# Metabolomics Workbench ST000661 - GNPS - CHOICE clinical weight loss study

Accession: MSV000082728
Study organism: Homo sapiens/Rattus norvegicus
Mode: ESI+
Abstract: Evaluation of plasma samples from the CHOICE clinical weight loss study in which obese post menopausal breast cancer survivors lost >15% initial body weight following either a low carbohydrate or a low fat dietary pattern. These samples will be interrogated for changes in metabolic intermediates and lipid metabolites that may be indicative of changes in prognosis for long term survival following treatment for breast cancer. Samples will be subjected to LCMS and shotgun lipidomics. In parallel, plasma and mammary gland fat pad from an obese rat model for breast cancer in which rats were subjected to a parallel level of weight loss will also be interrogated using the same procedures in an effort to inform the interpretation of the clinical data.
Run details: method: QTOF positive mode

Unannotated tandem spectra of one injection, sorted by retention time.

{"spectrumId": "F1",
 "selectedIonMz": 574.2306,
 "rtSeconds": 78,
 "peaks": [[574.2332,100],[368.0665,26],[176.0105,17],[204.0404,14],[184.0745,3],[135.0203,3],[323.1797,3],[528.1819,2],[228.0441,2],[274.0813,2],[211.0512,2],[304.0864,2],[353.1879,2],[83.0511,1],[165.0298,1],[147.0192,1],[290.0822,1],[117.0102,1],[222.0543,1]]}

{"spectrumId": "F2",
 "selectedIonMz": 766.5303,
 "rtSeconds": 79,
 "peaks": [[766.5320,100],[572.3345,48],[749.5073,10],[184.0735,9],[133.0849,2],[221.1408,1],[177.1109,1],[291.2316,1],[551.3221,1],[542.3160,1],[749.4815,1]]}

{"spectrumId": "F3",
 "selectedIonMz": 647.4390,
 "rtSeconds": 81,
 "peaks": [[647.4330,100],[586.1917,50],[104.1077,25],[587.2823,19],[319.1903,17],[502.2563,13],[217.0170,13],[629.2750,10],[217.0288,9],[455.1772,8],[558.2830,5],[502.3417,4],[485.3581,4]]}

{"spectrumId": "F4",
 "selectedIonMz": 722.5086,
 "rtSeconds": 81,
 "peaks": [[722.5064,100],[705.5179,10],[705.4795,10],[291.2311,6],[661.1724,6],[221.1452,4],[177.1201,4],[133.0877,4],[619.1805,4],[184.0737,4],[335.2561,3],[564.3639,3],[247.2023,3],[89.0647,2],[379.2820,2],[677.5191,2],[165.0925,2],[159.1157,2],[184.0868,1],[131.0698,1],[121.0631,1],[619.1516,1],[528.2966,1],[87.0525,1],[265.1571,1]]}

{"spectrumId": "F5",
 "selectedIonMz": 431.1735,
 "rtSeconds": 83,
 "peaks": [[431.1749,100],[237.0827,49],[195.0353,33],[375.1131,16],[116.9678,10],[223.0520,9],[319.0521,8],[271.2051,4],[279.1146,4],[335.1772,4],[243.0179,3],[134.9793,2],[147.1177,2],[215.1424,2],[241.0621,2],[161.0402,1],[297.1204,1],[152.9905,1]]}

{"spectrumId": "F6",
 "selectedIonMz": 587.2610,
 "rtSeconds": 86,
 "peaks": [[587.2656,100],[542.2091,64],[195.0342,13],[393.0366,10],[430.0769,3],[427.0078,3],[116.9704,2],[354.0503,2],[335.1770,2]]}

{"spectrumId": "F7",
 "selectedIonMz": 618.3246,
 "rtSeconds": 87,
 "peaks": [[487.1606,100],[558.2859,91],[502.2617,37],[319.1900,37],[558.1930,25],[104.1069,18],[455.1815,17],[502.2853,13],[560.1827,11],[424.1719,10],[162.9447,9],[558.1363,8],[499.2133,8],[251.1381,6],[558.1722,5],[542.3220,5],[217.0100,5],[443.1859,5],[439.1919,5],[195.0393,5],[439.2067,2]]}

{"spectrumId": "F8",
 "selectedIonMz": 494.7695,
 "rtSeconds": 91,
 "peaks": [[458.3730,100],[184.0704,47],[476.3786,34],[104.1085,21],[84.1052,5]]}

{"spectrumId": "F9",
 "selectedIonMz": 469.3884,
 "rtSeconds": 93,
 "peaks": [[469.3889,100],[433.3647,100],[415.3592,98],[291.2288,22],[397.3476,19],[263.2335,13],[367.3565,12],[241.2175,11],[451.3806,9],[349.3442,8],[133.1026,7],[245.2241,6],[303.2693,6],[161.1404,5],[349.1634,5],[405.3714,5],[333.3134,5],[187.1469,5],[153.1270,4],[261.2183,4],[131.0827,4],[221.1856,4],[109.1022,3],[387.3665,3],[379.3296,3],[161.1350,3],[83.0834,3],[145.1028,3],[309.2309,3],[307.2817,3],[275.0380,3],[271.2008,3],[205.1579,2],[81.0709,2],[157.1198,2]]}

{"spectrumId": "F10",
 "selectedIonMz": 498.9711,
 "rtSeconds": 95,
 "peaks": [[184.0739,100],[185.0774,53],[104.1102,29],[186.0769,28],[480.3489,28],[105.1094,16],[186.9617,11],[86.0972,10],[185.0580,8],[124.9981,7]]}

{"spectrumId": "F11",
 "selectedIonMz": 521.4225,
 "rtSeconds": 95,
 "peaks": [[521.4249,100],[184.0732,55],[462.2537,55],[460.2561,37],[461.2629,12],[195.0400,11],[391.3562,9],[503.3237,8],[60.0822,6],[104.1097,4],[316.3071,3],[69.0728,3],[263.2331,3],[71.0950,2]]}

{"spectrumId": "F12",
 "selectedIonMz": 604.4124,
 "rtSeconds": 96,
 "peaks": [[546.3564,100],[184.0716,10],[528.3502,10],[507.3133,8],[604.4158,8],[498.3611,3],[177.1200,2]]}

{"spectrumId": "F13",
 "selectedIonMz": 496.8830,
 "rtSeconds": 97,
 "peaks": [[184.0733,100],[478.3275,35],[104.1086,18],[125.0001,11],[86.0983,8],[313.2732,5],[166.0632,3],[494.7692,3],[479.3317,2],[258.1089,2]]}

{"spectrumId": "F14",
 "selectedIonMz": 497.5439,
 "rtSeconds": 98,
 "peaks": [[184.0739,100],[479.3327,50],[185.0766,36],[104.1086,26],[125.0005,9],[105.1116,8],[495.7696,7],[314.2772,7],[86.0986,5],[420.2595,3],[166.0625,3],[258.1105,3],[313.2743,2]]}

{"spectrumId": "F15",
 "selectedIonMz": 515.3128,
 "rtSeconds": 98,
 "peaks": [[515.3144,100],[478.3301,14],[104.1080,11],[485.7781,5],[313.2739,4],[184.0734,4],[431.1895,4],[162.9462,3],[419.1861,2],[478.2551,2],[419.2613,2],[295.1954,2],[513.6843,1],[86.0978,1],[316.9501,1],[240.1000,1],[124.9997,1],[185.0801,1],[475.2111,1],[260.9239,1],[236.9870,1],[222.0240,1],[513.7217,1],[192.9594,1],[136.9315,1],[475.2303,1],[350.1764,1],[478.3667,1],[296.0598,1],[181.0244,1],[166.0637,1],[286.9388,1],[359.1875,1],[60.0830,1]]}

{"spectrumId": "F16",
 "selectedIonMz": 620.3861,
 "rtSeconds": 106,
 "peaks": [[560.3021,100],[620.3937,82],[504.2740,58],[457.2032,33],[104.1077,31],[184.0722,26],[321.2117,26],[445.2010,25],[501.2308,19],[162.9470,10],[618.3528,8],[426.3580,5],[560.2142,5]]}

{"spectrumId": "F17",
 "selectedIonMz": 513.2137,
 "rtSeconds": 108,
 "peaks": [[457.1508,100],[513.2161,43],[250.9845,14],[184.0753,4],[187.0120,4]]}

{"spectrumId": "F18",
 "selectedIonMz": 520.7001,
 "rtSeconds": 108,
 "peaks": [[184.0750,100],[461.2398,45],[502.3393,23],[484.3913,15],[161.0942,13],[104.1092,11],[125.0003,8]]}

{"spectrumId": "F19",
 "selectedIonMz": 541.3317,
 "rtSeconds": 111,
 "peaks": [[541.3301,100],[504.3482,36],[481.1693,29],[219.1799,22],[104.1086,20],[500.1927,17],[504.2764,10],[511.7996,7],[393.1679,7],[319.1853,4],[86.0975,4],[481.1239,3],[347.1857,2],[236.9862,2],[502.7877,1],[490.1996,1],[184.0733,1]]}

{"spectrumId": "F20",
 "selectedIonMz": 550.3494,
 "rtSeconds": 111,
 "peaks": [[550.3459,100],[184.0737,55],[435.1702,40],[59.0637,29],[491.2306,21],[229.0044,18],[183.0426,5],[379.1019,5],[60.0675,4],[125.0021,4],[436.1794,3],[60.0863,3],[117.0147,3],[165.0309,2],[379.1233,2],[104.1093,2],[447.2564,2],[183.0567,1]]}

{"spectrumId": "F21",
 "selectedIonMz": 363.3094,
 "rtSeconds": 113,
 "peaks": [[303.2170,100],[281.1801,41],[195.0340,25],[322.2075,22],[304.2264,9],[251.0450,8],[195.1431,7],[149.0231,6],[299.1925,2]]}

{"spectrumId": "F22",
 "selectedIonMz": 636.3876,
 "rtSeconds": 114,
 "peaks": [[636.3961,100],[184.0735,28],[441.9857,12],[618.0070,11],[339.8819,2],[575.9444,2],[371.8723,2],[617.9844,2],[185.0739,1],[619.2859,1],[634.3763,1],[459.9932,1],[279.9498,1],[339.9001,1],[460.0102,1]]}

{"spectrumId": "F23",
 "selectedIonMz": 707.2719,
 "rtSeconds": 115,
 "peaks": [[457.1521,100],[513.2161,46],[427.0120,30],[217.0184,7],[445.0191,4],[324.9081,4]]}

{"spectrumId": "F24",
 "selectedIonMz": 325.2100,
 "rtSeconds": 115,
 "peaks": [[325.2088,100],[224.1045,11],[223.1052,11],[184.0763,5],[112.9947,2]]}

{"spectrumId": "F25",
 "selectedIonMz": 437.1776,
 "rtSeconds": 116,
 "peaks": [[437.1781,100],[229.0029,33],[230.0093,23],[231.0076,20],[183.0457,16],[184.0443,13],[165.0297,10],[185.0441,7],[117.0142,5],[147.0184,5],[256.9645,5],[159.0240,4],[135.0230,4],[166.0340,3],[381.1081,3],[167.0357,3]]}

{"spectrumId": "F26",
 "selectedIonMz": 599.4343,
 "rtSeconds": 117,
 "peaks": [[319.1954,100],[599.4366,62],[539.3360,12],[581.3729,11],[526.3003,10],[364.1859,5],[104.1079,4],[219.1715,4],[337.2130,4],[543.3136,4],[184.0721,3],[581.2412,2],[470.2335,2],[116.9704,2],[179.1046,2]]}

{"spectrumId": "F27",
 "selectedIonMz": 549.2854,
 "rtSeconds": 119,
 "peaks": [[549.2895,100],[59.0643,17],[490.2413,4],[184.0734,3],[435.1690,3],[104.1082,2],[489.2357,1],[105.1141,1],[229.0032,1],[183.0406,1],[531.3799,1],[531.3597,1],[125.0000,1],[493.2889,1]]}

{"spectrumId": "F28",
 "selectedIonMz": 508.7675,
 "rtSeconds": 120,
 "peaks": [[184.0750,100],[104.1068,15],[125.0057,14],[60.0834,7]]}

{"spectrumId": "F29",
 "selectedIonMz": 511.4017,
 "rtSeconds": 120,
 "peaks": [[184.0734,100],[493.3493,44],[185.0766,28],[104.1081,23],[124.9999,7],[105.1114,6],[328.2933,5],[509.7416,5],[86.0984,5],[258.1110,2],[434.2755,2]]}

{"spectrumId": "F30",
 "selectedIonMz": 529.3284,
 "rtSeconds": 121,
 "peaks": [[529.3292,100],[492.3456,29],[184.0738,13],[104.1082,10],[445.2050,8],[327.2799,5],[124.9988,5],[473.1386,5],[492.2748,4],[240.0952,4],[389.1781,3],[185.0746,3],[328.2981,3],[86.0981,2],[473.1293,2],[469.0686,2],[166.0644,2],[309.2078,1],[298.9604,1],[203.0673,1]]}

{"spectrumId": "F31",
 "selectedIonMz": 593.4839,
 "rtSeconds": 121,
 "peaks": [[593.4825,100],[575.4603,77],[533.3296,67],[557.4540,39],[279.2348,20],[433.3320,20],[104.1046,20],[557.4955,11],[116.9726,8],[195.0383,7],[575.4925,6],[558.4568,6],[121.0994,5],[328.2802,4],[81.0919,4]]}

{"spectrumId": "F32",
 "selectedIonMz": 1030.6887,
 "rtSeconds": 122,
 "peaks": [[1030.6924,100],[1019.7097,11],[510.3526,10],[510.3767,5],[532.3444,4],[1027.4156,3],[1019.7596,3],[1027.3319,2],[524.3659,1],[1019.6686,1],[776.0135,1],[492.3494,1],[104.1149,1]]}

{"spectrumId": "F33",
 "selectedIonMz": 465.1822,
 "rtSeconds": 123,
 "peaks": [[465.1794,100],[259.0138,59],[213.0536,36],[195.0399,27],[112.9997,8],[147.0208,7],[117.0101,6],[447.1582,5],[409.1158,5],[83.0521,4],[405.0529,4],[373.0999,4],[224.0650,3],[165.0289,3],[409.1374,3],[159.0204,2],[225.0596,2],[223.1675,2],[241.0607,2],[299.0821,2],[129.0226,2],[229.0092,1]]}

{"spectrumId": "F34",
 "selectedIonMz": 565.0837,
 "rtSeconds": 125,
 "peaks": [[371.0545,100],[195.0355,28],[329.0076,13],[565.0844,7],[310.9976,6],[116.9683,4],[268.9490,3],[353.0424,3]]}

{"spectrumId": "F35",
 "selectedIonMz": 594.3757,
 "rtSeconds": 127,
 "peaks": [[594.3763,100],[184.0720,35],[497.0678,10],[538.0960,6],[481.0341,3],[104.1088,3],[86.0978,2],[534.2914,2],[592.5004,2],[534.2809,1],[478.1162,1],[125.0006,1],[166.0623,1],[558.4715,1],[512.2049,1]]}

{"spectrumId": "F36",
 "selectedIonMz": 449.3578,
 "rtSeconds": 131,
 "peaks": [[195.0348,100],[431.0283,48],[413.0248,47],[413.3314,41],[393.0871,40],[431.3505,39],[116.9672,36],[195.0458,21],[413.3573,20],[255.0071,17],[329.2365,16],[330.9319,10],[428.7521,10],[255.1204,9],[232.9834,9],[431.0956,6],[255.0900,5],[196.0391,4]]}

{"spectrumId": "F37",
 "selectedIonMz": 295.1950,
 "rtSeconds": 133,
 "peaks": [[295.1948,100],[195.0358,12],[237.0821,9],[116.9691,5],[71.9540,1],[225.1158,1],[134.9802,1],[149.0284,1],[105.0001,1],[277.2156,1],[223.1041,1]]}

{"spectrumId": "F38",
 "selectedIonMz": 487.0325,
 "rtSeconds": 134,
 "peaks": [[427.0087,100],[232.9809,22],[324.9086,14],[146.8731,9],[428.7484,7],[148.9031,4]]}

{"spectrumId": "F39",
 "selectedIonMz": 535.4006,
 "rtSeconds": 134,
 "peaks": [[535.4003,100],[453.1828,58],[475.2440,55],[295.1926,24],[279.2271,18],[195.0401,16],[255.1544,16],[475.1656,16],[517.2335,15],[475.3153,12],[355.2097,11],[494.2145,10],[493.2385,10],[415.2165,9],[434.1440,7],[355.2443,6],[321.2359,6],[279.0359,5],[244.9970,5],[239.0042,5],[475.1154,5],[104.1081,4],[355.2257,2]]}

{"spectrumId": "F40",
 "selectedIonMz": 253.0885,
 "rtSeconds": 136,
 "peaks": [[195.0359,100],[116.9686,80],[59.0643,45],[253.0899,14],[134.9796,7],[114.9532,4],[152.9895,4],[88.9382,3]]}
